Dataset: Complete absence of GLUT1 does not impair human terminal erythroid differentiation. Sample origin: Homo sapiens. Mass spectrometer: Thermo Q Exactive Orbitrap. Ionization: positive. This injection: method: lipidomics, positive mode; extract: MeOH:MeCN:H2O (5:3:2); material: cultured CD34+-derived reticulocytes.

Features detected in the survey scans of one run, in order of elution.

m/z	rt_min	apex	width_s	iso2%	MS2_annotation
894.6656	3.03	2.9e5	5	-
878.6703	3.03	2.5e5	6	-
806.6030	3.03	2.1e5	6	-
774.5984	3.05	7.0e6	4	11
1235.8415	3.05	5.8e6	5	-
782.6035	3.05	4.5e6	5	25
758.6036	3.05	1.1e6	4	-
429.3715	3.05	5.0e5	4	-
862.6288	3.05	4.9e5	5	-	PC 42:6, C50H88NO8P [M+H]+
772.5240	3.05	3.8e5	6	-
833.6531	3.05	3.5e5	8	-
841.6591	3.05	2.4e5	5	-
714.5794	3.05	2.1e5	5	-
768.5522	3.07	2.0e7	5	13
744.5516	3.07	2.4e6	5	-
794.5673	3.07	1.4e6	8	-
809.6522	3.07	1.3e6	5	-
790.5340	3.07	1.1e6	4	-
738.5415	3.07	9.4e5	5	-
449.3368	3.07	6.4e5	15	-
810.6423	3.07	5.1e5	8	-
627.5333	3.07	4.9e5	5	-
808.6196	3.07	4.0e5	5	-
764.5579	3.07	2.3e5	8	-
746.6040	3.09	2.2e7	5	12
610.1830	3.09	4.1e6	4	-
820.6178	3.09	1.9e6	9	-
818.6012	3.09	1.5e6	6	-
804.6566	3.09	1.5e6	4	-
776.5564	3.09	1.1e6	9	-
759.6322	3.09	3.4e5	14	-
796.6189	3.11	3.9e7	6	18
788.6145	3.11	2.1e7	4	14	C44H87NO8P+
752.5574	3.11	1.6e7	5	21
772.6191	3.11	1.1e7	5	-
854.6718	3.11	3.2e6	5	16
822.6344	3.11	2.9e6	5	-	PC O-40:5, C48H88NO7P [M+H]+
838.6292	3.11	1.9e6	6	-
830.6716	3.11	8.0e5	4	-
728.5570	3.11	6.1e5	6	-
702.5407	3.11	5.6e5	6	-
550.6276	3.11	3.6e5	5	-
835.6651	3.11	2.7e5	5	-
816.6460	3.13	2.5e6	4	-	C46H91NO8P+
785.6516	3.13	1.5e6	5	14	SM 40:2;O2, C45H89N2O6P [M+H]+
778.5725	3.13	1.4e6	6	-
780.5892	3.13	1.2e6	9	-
774.5394	3.13	1.0e6	5	-
760.6196	3.13	7.3e5	5	-
663.4526	3.15	1.9e7	4	11
721.5055	3.15	1.8e7	5	-
750.5574	3.15	6.2e6	4	-
764.5728	3.15	2.9e6	4	-
811.6672	3.15	2.7e6	5	-	SM 42:3;O2, C47H91N2O6P [M+H]+
724.5158	3.15	5.5e5	5	-
746.5681	3.15	3.5e5	4	-
837.6817	3.15	2.3e5	5	-
824.6504	3.18	1.5e6	5	-
840.6430	3.18	3.6e5	8	-
782.6039	3.20	8.4e5	8	-
775.6394	3.20	7.6e5	5	-
781.5929	3.20	5.9e5	10	-
203.1125	3.20	3.6e5	42	-
813.6836	3.22	9.3e5	5	13
200.0592	3.22	3.2e5	45	-
219.0902	3.22	2.2e5	48	-
826.6635	3.24	2.9e5	8	-	PC O-40:3, C48H92NO7P [M+H]+
699.5951	3.44	2.5e5	4	-
399.1777	3.46	5.2e5	50	-
381.1671	3.46	2.3e5	78	-
441.2246	3.55	2.2e5	98	-
796.7380	3.66	3.8e5	4	-	TG 46:0, C49H94O6 [M+NH4]+
810.7539	3.68	3.1e5	4	-	C50H100NO6+
824.7693	3.70	3.8e5	4	-
149.0232	3.77	7.9e5	112	-
338.3415	3.77	3.4e5	103	-
155.1542	3.79	7.2e5	87	-
167.0338	3.79	2.1e5	112	-
478.3889	3.81	2.7e5	99	-
197.2012	3.85	1.6e6	94	-	C12H25N2+
256.2633	3.85	1.1e6	81	-	C16H34NO+
284.2947	3.85	6.5e5	82	-
418.2222	3.85	3.0e5	82	-	C23H32NO6+
376.2117	3.92	3.6e6	84	-	Bisphenol A (2,3-dihydroxypropyl) glycidyl ether, C21H26O5 [M+NH4]+
436.2691	3.92	1.5e6	82	-
183.1856	3.92	1.4e6	89	-
484.2692	3.92	1.2e6	82	-	C28H38NO6+
418.2584	3.92	1.0e6	91	-	C24H36NO5+
169.1699	3.92	7.9e5	86	-
466.2587	3.92	5.9e5	84	-	C28H36NO5+
130.1591	3.92	5.7e5	97	-	C8H20N+
141.1386	3.92	3.8e5	89	-
526.3162	3.92	3.0e5	82	-	C31H44NO6+
478.3162	3.94	9.7e5	86	6
436.2333	3.94	2.6e5	78	-	C23H34NO7+
419.2425	3.98	4.2e5	84	-
437.2726	4.05	4.0e5	81	-
377.1963	4.05	4.0e5	87	-
210.1204	4.09	3.2e5	86	-
239.1059	4.22	2.5e5	21	-
